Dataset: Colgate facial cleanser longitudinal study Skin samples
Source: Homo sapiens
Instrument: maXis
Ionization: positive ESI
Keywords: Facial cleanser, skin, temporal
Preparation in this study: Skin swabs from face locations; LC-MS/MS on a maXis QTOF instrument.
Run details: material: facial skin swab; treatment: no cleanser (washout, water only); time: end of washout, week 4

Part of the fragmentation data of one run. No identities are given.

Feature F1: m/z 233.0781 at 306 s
#mass/charge,Abundance
163.1129,77
233.0768,1000

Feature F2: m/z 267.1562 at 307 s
#mass/charge,Abundance
107.0897,87
109.0985,113
125.0964,81
133.9704,124
139.1079,74
157.0830,114
166.0826,140
201.1279,119
225.1518,59
226.1621,50
233.2005,124
245.0449,92
249.1841,79
267.1558,1000

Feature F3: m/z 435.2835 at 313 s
#mass/charge,Abundance
98.0598,91
107.0841,45
109.0993,98
119.0836,56
120.0401,48
120.0888,97
121.0401,222
121.0900,56
123.0826,44
135.0787,67
167.1135,69
170.1266,54
175.1126,57
177.0970,51
195.9873,56
212.9997,64
214.9902,52
225.1592,46
240.1638,60
243.0503,47
266.1672,64
279.2415,51
317.1407,48
322.2008,71
332.2629,63
368.2165,51
373.2832,42
384.1513,56
415.2159,89
416.2117,165
417.2217,77
417.2715,404
418.2831,46
420.2544,48
433.2868,137
435.2784,1000

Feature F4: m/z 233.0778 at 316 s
#mass/charge,Abundance
139.0738,220
172.1438,180
179.1401,130
183.0029,130
191.0130,119
218.1468,233
229.9889,156
231.0898,156
233.0777,1000

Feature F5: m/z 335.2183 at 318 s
#mass/charge,Abundance
121.0549,12
123.1189,11
124.0443,8
127.0252,13
132.1020,20
134.0739,12
139.1149,12
150.0619,11
159.0730,11
164.0751,12
193.1227,12
194.1157,11
197.0300,10
205.1523,8
218.2056,12
225.1474,10
233.2187,10
245.0643,9
250.0678,6
264.1983,10
269.1053,13
273.1852,6
293.0709,8
299.1963,10
301.2132,9
310.1988,7
315.2581,8
317.1989,11
317.2169,13
319.1802,10
331.2047,10
333.1235,11
333.2015,17
333.2492,14
333.3183,9
335.2166,1000

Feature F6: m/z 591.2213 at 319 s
#mass/charge,Abundance
95.0853,252
106.0386,219
125.0589,202
137.0575,1000
175.0767,300
176.0764,212
177.0938,212
181.0811,269
189.0893,387
195.0991,249
203.1068,232
205.0500,818
206.0550,276
207.0653,283
208.0973,249
229.1247,205
247.0590,892
249.1176,263
265.1242,226
267.1557,411
277.1827,252
306.1666,215
309.1941,215
327.1621,471
337.1668,300
353.1868,303
379.2395,219
407.2017,222
417.2173,209
433.2196,306
437.2027,236
451.3130,219
573.3535,310
589.2991,226
589.3823,626
589.4098,606

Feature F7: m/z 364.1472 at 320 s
#mass/charge,Abundance
95.0848,265
107.0439,69
107.0864,354
154.9275,460
156.0880,217
159.0806,265
159.1183,291
160.1219,370
163.0838,349
167.1010,222
195.0590,339
208.9749,270
209.1550,243
211.0926,164
225.1544,185
229.9406,323
231.1408,265
233.1026,360
239.1304,296
250.1526,508
261.1342,222
261.1835,281
283.2148,407
301.1919,296
323.1244,249
327.2470,275
327.2780,291
341.1277,1000
341.3453,281
342.1345,243
343.1153,196
345.2034,132
345.2638,222
347.2626,201
348.1966,138
359.1312,339

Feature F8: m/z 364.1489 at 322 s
#mass/charge,Abundance
97.0214,136
104.0677,254
106.0539,195
110.0733,162
113.0964,136
115.1180,201
133.0447,153
137.1335,207
147.1155,180
167.1063,136
172.9446,162
176.1268,56
183.0989,80
241.1615,142
249.1543,168
257.0627,97
286.2515,103
301.2940,171
302.2251,147
324.0736,86
325.1187,139
326.3083,77
328.3077,118
329.1595,142
339.1604,189
341.1319,513
341.2416,133
344.2045,118
344.3159,212
346.2521,215
358.1073,103
359.1307,239
361.1358,145
362.2368,103
362.2808,295
362.3228,1000

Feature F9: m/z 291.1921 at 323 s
#mass/charge,Abundance
141.1071,285
166.1028,217
171.0107,269
172.0122,158
177.1258,225
181.1584,253
185.1182,281
193.1851,146
217.1943,249
232.1807,217
233.1267,146
234.1266,198
235.8339,75
243.1716,178
271.2794,55
273.1917,1000
274.1798,142
277.2544,146
291.1919,870

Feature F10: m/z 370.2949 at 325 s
#mass/charge,Abundance
85.0273,203
95.0870,265
123.1191,281
132.0619,199
179.1081,167
181.1160,170
194.1531,183
203.1892,114
209.0659,294
215.0338,118
217.1684,183
225.1170,216
227.1980,219
229.1392,144
232.1312,173
241.1904,170
262.2444,219
263.2339,353
268.2631,977
269.2568,170
280.2624,333
287.1964,173
291.1713,137
312.2349,118
317.2491,114
321.1275,160
323.1781,154
324.2224,271
351.2525,160
351.7620,177
352.2375,150
352.2798,311
353.1967,137
353.2803,248
368.1841,206
370.2905,1000

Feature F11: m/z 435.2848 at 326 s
#mass/charge,Abundance
105.0281,253
117.9909,83
121.0617,297
123.0430,201
127.1102,205
149.0529,227
164.0346,358
167.0693,188
179.0795,258
184.0711,210
195.1384,306
197.0081,83
202.0668,240
217.1884,210
223.1308,175
225.1064,223
234.1937,284
235.0938,210
235.2029,197
261.2156,148
277.2133,114
279.2332,157
290.1652,218
301.0488,157
313.1138,114
325.2489,179
337.1097,262
343.0603,131
349.1875,253
370.2387,170
387.0538,162
417.2339,157
417.2690,105
433.2611,367
433.3075,148
435.2816,1000

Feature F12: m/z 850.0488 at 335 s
#mass/charge,Abundance
109.1011,46
163.0741,48
184.9661,46
193.1279,61
223.0914,58
227.9238,51
232.9195,62
235.0473,50
236.9688,61
237.1482,47
245.1839,50
246.9234,100
247.9309,50
248.9206,87
266.9236,48
293.2098,75
299.9224,54
317.9472,69
319.9347,73
419.2859,55
427.2027,46
437.2618,46
446.2669,47
452.9523,46
473.3033,48
505.2081,53
511.3373,141
521.2941,51
656.0056,49
675.9839,205
678.9528,52
808.0002,1000
809.0119,276
810.0038,66
847.5221,65
850.0457,444

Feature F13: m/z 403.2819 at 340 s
#mass/charge,Abundance
93.0691,83
127.1118,53
131.0706,72
161.0971,70
183.1121,95
199.1454,49
201.0866,79
217.0367,51
219.1697,53
221.1501,79
226.1439,40
255.0869,71
255.1961,48
274.1877,51
281.1413,40
295.0536,56
304.1762,26
343.1194,57
345.2055,76
347.1261,24
347.2178,59
357.2434,62
363.1499,84
363.2042,59
379.1824,30
379.2739,65
383.2547,52
384.2974,60
385.2155,41
385.2755,162
386.2829,30
387.2669,71
401.1958,59
401.2717,166
401.3084,137
403.2816,1000

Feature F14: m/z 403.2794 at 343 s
#mass/charge,Abundance
99.0785,367
121.1018,326
153.0927,687
173.0954,435
175.0833,347
176.9381,374
177.1624,367
183.0858,347
192.1427,224
193.1603,381
219.1238,320
221.1897,279
223.1414,326
233.0513,306
241.1848,265
256.1056,299
260.1632,313
265.1420,374
266.1726,238
292.2834,435
295.2875,354
297.3003,279
306.2786,279
313.2056,272
315.2378,340
330.1684,422
373.0832,340
380.1956,258
381.1467,306
383.2664,286
384.3085,299
385.2741,245
385.3429,354
386.2770,333
401.2374,605
401.2784,1000

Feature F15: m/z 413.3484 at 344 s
#mass/charge,Abundance
95.0469,275
107.0879,219
112.0869,245
133.0646,331
135.1145,219
158.0907,212
173.0781,141
184.0695,201
192.1483,171
195.0110,204
199.0889,190
217.1482,178
219.1346,201
221.1393,312
222.1547,156
239.1103,204
249.0818,164
261.1543,242
267.1865,149
275.0565,193
281.1395,253
282.1407,439
294.2076,190
296.1715,164
329.1623,204
333.2617,186
339.2024,197
354.3005,145
361.2258,141
392.1414,301
395.3240,152
396.2828,290
396.3076,323
407.1609,141
411.2467,186
413.3477,1000

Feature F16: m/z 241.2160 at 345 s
#mass/charge,Abundance
95.0859,420
125.0959,478
141.0851,299
143.1050,401
153.0916,471
153.1250,713
205.1865,395
213.1126,318
223.1650,255
223.2017,1000

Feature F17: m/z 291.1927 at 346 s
#mass/charge,Abundance
85.0977,48
105.0725,124
109.0686,83
121.0991,83
165.0917,102
168.1116,105
170.1170,98
171.0095,87
175.1098,105
177.1677,49
179.0671,95
183.1155,65
189.1147,88
193.1580,31
203.0589,100
209.1192,109
211.1711,83
239.1378,93
242.1256,104
255.2289,109
261.0457,68
275.2074,134
291.1916,1000

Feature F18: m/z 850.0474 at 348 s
#mass/charge,Abundance
95.0481,53
159.0786,60
213.1173,51
239.1455,55
278.1302,48
279.1616,84
288.0229,60
326.3002,56
331.1707,76
335.2215,54
348.9718,70
351.2529,52
355.1640,52
359.9396,48
431.9431,79
463.2855,49
467.2303,60
470.9529,49
471.9623,54
480.0148,53
515.3596,52
517.3974,49
523.9561,52
543.9611,102
563.9737,101
631.4269,49
655.9688,52
675.9733,105
739.5048,49
808.0021,1000
809.0013,274
847.4600,58
847.5231,83
848.4323,51
848.4640,51
850.0526,341

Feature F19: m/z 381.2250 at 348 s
#mass/charge,Abundance
97.0651,142
113.0719,132
121.0381,96
123.0776,168
125.0617,113
133.0864,129
143.1021,180
163.0736,166
174.1026,96
178.1584,104
181.0799,60
183.1175,76
219.2051,74
224.1285,78
239.1046,98
277.1512,87
282.2331,110
299.2490,79
303.1979,66
311.0581,60
327.2008,85
334.2115,119
336.1815,121
337.2315,121
338.0542,76
361.1981,134
361.2522,62
362.2710,129
363.2174,100
363.2890,76
365.3045,49
367.1921,83
379.1287,53
379.2145,308
379.2482,263
381.2245,1000

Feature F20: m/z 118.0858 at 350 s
#mass/charge,Abundance
103.9559,168
118.0849,1000

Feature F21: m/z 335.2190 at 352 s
#mass/charge,Abundance
109.1030,55
125.0936,65
139.1145,57
151.1120,55
173.1278,49
175.1174,30
181.0462,61
185.0230,15
188.1102,65
205.1249,46
217.0658,33
217.1416,43
229.0529,49
245.1866,34
261.0398,48
271.1387,27
273.2091,11
289.1801,38
295.2157,62
319.0680,35
321.1700,40
331.2105,37
333.1389,39
333.2003,39
335.2166,1000

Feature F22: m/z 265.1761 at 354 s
#mass/charge,Abundance
81.0600,41
91.0515,58
95.0452,86
107.0736,70
109.1034,67
139.1131,68
153.0858,48
167.1440,11
173.1489,56
201.0361,96
205.2016,23
207.1836,30
210.0680,41
225.0685,58
243.0648,76
247.2019,21
248.2079,53
249.1455,35
265.1779,1000

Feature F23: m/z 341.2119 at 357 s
#mass/charge,Abundance
109.1034,172
111.0389,218
142.1268,239
161.1303,178
163.0728,199
172.0875,163
180.9266,205
183.1348,151
198.0264,154
199.0339,205
199.1273,181
209.1500,94
213.1080,284
215.1761,124
217.1981,106
223.1465,127
233.1920,163
240.2315,79
249.1828,148
249.2303,187
251.0762,100
261.1218,202
261.1791,121
261.2179,51
275.1925,121
275.2562,109
276.1980,115
294.1978,100
307.2620,208
322.2418,181
323.2482,106
329.1939,139
339.1442,151
339.2414,60
341.2145,1000

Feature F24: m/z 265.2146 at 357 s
#mass/charge,Abundance
93.0657,96
95.0876,102
107.0813,85
111.0734,87
111.1151,133
121.0989,118
135.1092,81
139.0779,102
146.1021,146
147.1159,203
153.0836,111
155.1046,89
164.0713,105
167.1046,133
173.1303,94
189.0807,100
191.1072,59
191.1410,85
193.1207,131
195.0715,118
205.1983,157
210.1999,172
224.1697,120
229.1965,120
239.1953,142
247.2018,338
248.2049,59
249.1463,181
260.1138,113
265.2125,1000

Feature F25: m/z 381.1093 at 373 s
#mass/charge,Abundance
97.0990,244
107.0834,248
127.0717,203
139.1030,158
154.9919,207
176.1486,192
196.1310,173
211.1604,278
219.1126,154
221.1507,162
231.1555,184
239.2500,45
254.2077,135
259.1187,252
271.0192,124
278.1430,143
279.9992,211
281.0595,132
281.1331,83
285.0718,312
305.2060,120
307.2067,327
309.1754,139
313.1374,41
313.2212,233
323.2139,263
338.1810,120
341.1527,267
357.1663,162
362.2279,165
363.2766,102
364.2467,237
379.2556,222
379.2993,177
381.1081,1000

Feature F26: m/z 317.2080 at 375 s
#mass/charge,Abundance
95.0826,23
133.0903,44
149.0584,17
150.0642,30
165.1617,32
185.0941,11
185.1347,27
186.1365,39
201.1615,20
217.1960,41
219.2070,26
223.0627,27
242.1353,23
252.2080,23
253.2129,8
254.1977,28
255.1388,20
255.2168,29
277.1652,22
280.2776,9
300.2632,36
315.1926,23
317.2075,1000

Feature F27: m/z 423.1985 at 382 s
#mass/charge,Abundance
86.0729,192
95.0475,192
95.0824,145
109.0670,187
117.0555,216
117.0868,134
121.0638,158
133.0866,182
147.1147,255
167.1444,195
168.9760,171
177.1171,140
215.1832,147
227.2017,450
228.2059,374
247.1033,137
259.1955,137
265.1077,161
273.2220,132
279.1574,179
281.1652,129
313.2785,189
321.3125,129
334.1793,155
335.1843,200
337.1393,140
347.2630,176
361.1913,218
365.2862,132
403.3204,147
405.3172,271
407.3353,513
408.3524,137
421.2337,161
421.2958,292
423.1970,1000

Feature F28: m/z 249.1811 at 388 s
#mass/charge,Abundance
95.0833,103
157.0972,95
164.1454,78
164.9702,58
172.9782,118
173.1346,188
191.0674,125
205.9183,30
223.1946,102
249.1786,1000

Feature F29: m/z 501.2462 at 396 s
#mass/charge,Abundance
99.0794,41
167.1058,50
175.1147,36
177.1624,51
179.0904,42
186.9609,48
197.0956,36
201.1605,46
205.1250,39
208.2025,41
211.0715,47
212.1991,35
213.1498,40
221.1125,47
221.1541,49
237.1928,51
245.1392,44
249.1089,46
288.2008,42
292.1636,40
297.1885,36
299.2435,45
317.2090,34
319.1359,44
341.2650,47
343.1688,40
398.3003,43
443.3239,54
467.3152,38
480.3548,34
481.2942,48
498.3683,38
499.2845,93
499.3129,74
499.3660,228
501.2464,1000

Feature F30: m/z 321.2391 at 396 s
#mass/charge,Abundance
83.0883,76
99.0791,94
109.0996,44
131.0853,44
135.1189,59
151.0187,42
153.0372,19
163.1166,39
171.1416,39
189.1611,33
191.1814,43
193.0726,26
201.1741,34
207.1672,19
209.1587,48
216.0383,27
217.1469,60
225.1860,31
231.0867,30
235.1361,30
245.2260,26
249.1881,49
271.1936,35
277.2206,81
281.2226,33
285.2382,32
287.2308,27
297.1309,21
298.1173,31
299.1313,544
300.1348,27
303.2826,33
305.2484,125
319.1832,53
319.2209,382
321.2370,1000

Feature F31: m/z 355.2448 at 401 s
#mass/charge,Abundance
95.0873,6
123.1139,6
125.0984,5
127.1474,5
149.1301,8
163.1512,8
178.1680,6
187.0279,5
189.1279,6
191.0997,6
208.1751,5
218.2014,6
219.1378,7
237.2174,6
261.2207,20
266.2910,6
271.1856,7
293.2036,10
297.2367,5
299.0560,5
313.2903,12
320.3073,5
321.2460,7
331.3096,13
339.2943,5
345.1973,7
353.1440,6
353.1757,6
353.2454,11
353.3511,5
355.2447,1000

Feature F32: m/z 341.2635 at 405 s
#mass/charge,Abundance
82.0695,468
97.0637,903
97.1014,524
140.1527,500
144.0776,540
156.9928,403
163.0749,1000
184.7933,137
185.0182,573
209.0761,355
211.1763,500
227.1934,258
241.1939,218
245.1512,444
247.2224,403
259.1676,169
265.2924,226
268.0777,355
277.2064,427
277.7382,161
280.2682,395
283.2621,411
284.2659,355
289.2404,347
293.2193,581
295.2635,194
301.1260,411
305.2457,371
307.2194,186
319.2133,452
321.2499,532
321.2842,387
339.1119,435
339.2204,476
339.2386,549
339.3590,476

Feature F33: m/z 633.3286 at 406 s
#mass/charge,Abundance
98.9219,86
100.0853,123
133.0822,82
173.0602,89
195.1038,119
214.1553,97
222.0871,99
224.1378,86
247.1678,97
249.1391,94
252.0961,108
265.1441,108
275.2044,98
280.2740,117
283.2594,109
296.1915,82
305.2133,80
317.1705,114
322.2572,105
337.0969,80
341.2114,91
349.2422,87
371.2348,104
374.1934,105
374.2531,91
383.2031,83
389.2085,94
447.2702,84
507.3930,90
513.3772,86
553.4316,90
570.3019,93
573.4081,90
613.3842,82
631.4157,382
633.3258,1000

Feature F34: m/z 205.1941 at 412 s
#mass/charge,Abundance
105.0363,193
135.1140,81
205.1924,1000

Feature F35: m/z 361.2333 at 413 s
#mass/charge,Abundance
110.1031,617
151.8760,256
163.0765,278
179.0503,519
185.0823,226
197.1531,542
201.1165,346
233.1088,338
256.2000,331
281.2500,263
291.1056,293
297.1754,684
298.1351,316
311.0598,241
316.2630,406
319.0444,353
319.1254,444
320.2579,286
325.2725,361
340.1836,233
342.3019,278
359.0836,263
359.2517,384
359.3127,301
361.2340,1000

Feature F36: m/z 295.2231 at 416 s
#mass/charge,Abundance
95.0869,201
97.0636,261
99.0797,173
123.1158,230
135.1191,187
141.1214,92
148.9912,81
153.0893,223
163.0178,219
163.1434,148
173.1386,283
175.1514,177
181.0918,180
181.1526,120
192.1400,166
217.1566,187
221.2303,201
229.1509,311
230.1605,173
231.0828,180
239.0893,127
245.2313,205
251.2005,470
254.2743,265
260.2050,198
261.2199,184
265.2208,191
271.1073,233
272.1015,226
279.2224,240
279.2657,226
293.1980,148
293.2604,198
295.2212,1000

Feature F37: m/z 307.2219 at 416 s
#mass/charge,Abundance
95.0868,68
118.0722,101
121.0087,121
124.1220,66
127.0764,70
135.0837,64
157.0141,51
157.1148,41
161.1236,21
171.1160,44
182.1883,21
198.1583,36
202.1315,61
209.1552,36
213.1626,51
217.1904,60
221.0936,21
239.1099,57
239.1282,77
240.1055,90
241.1061,49
247.2446,58
249.1077,51
259.0881,80
259.2385,89
260.2471,72
277.2197,46
284.1159,45
285.0738,43
285.1082,42
291.2224,52
305.1561,42
305.2456,255
307.2202,1000

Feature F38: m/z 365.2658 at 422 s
#mass/charge,Abundance
121.0662,16
150.1400,16
165.0004,17
181.0880,14
189.0104,18
203.0306,14
227.0509,15
228.0644,15
233.0373,13
239.0507,15
243.0815,12
251.0485,72
269.0762,21
271.1013,17
281.1196,28
284.1315,20
299.1340,26
301.1466,56
301.2171,22
302.1552,21
317.1589,22
319.1531,107
321.1525,24
324.1659,16
325.2768,13
332.0546,12
336.1717,14
337.1662,60
342.1708,160
343.1756,26
344.1796,21
354.1032,15
360.1849,16
363.2474,54
363.2898,14
365.2639,1000

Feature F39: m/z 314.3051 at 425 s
#mass/charge,Abundance
109.1006,68
115.0808,48
149.0618,214
181.0879,66
198.8251,41
211.0958,84
253.2461,41
255.2292,72
257.2426,70
258.8615,64
291.0471,110
294.2111,69
296.2075,58
296.2822,52
296.3103,86
297.2995,57
312.1458,51
312.2555,83
314.3089,1000

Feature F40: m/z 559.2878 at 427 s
#mass/charge,Abundance
97.1014,26
99.0446,33
132.1021,32
149.1300,23
158.0949,32
165.0964,34
173.1291,21
177.0848,23
181.1030,24
185.1373,34
208.1517,24
209.1347,26
225.1169,23
233.0794,32
235.0538,21
239.0822,26
243.1252,33
257.2657,25
272.1620,30
277.2106,23
307.2600,47
309.2758,22
311.2762,23
347.2507,66
413.3184,25
446.2794,23
457.3299,25
479.3970,44
480.4035,62
545.4021,25
556.3984,53
556.8453,24
557.2988,39
557.3679,36
557.4000,42
559.2880,1000
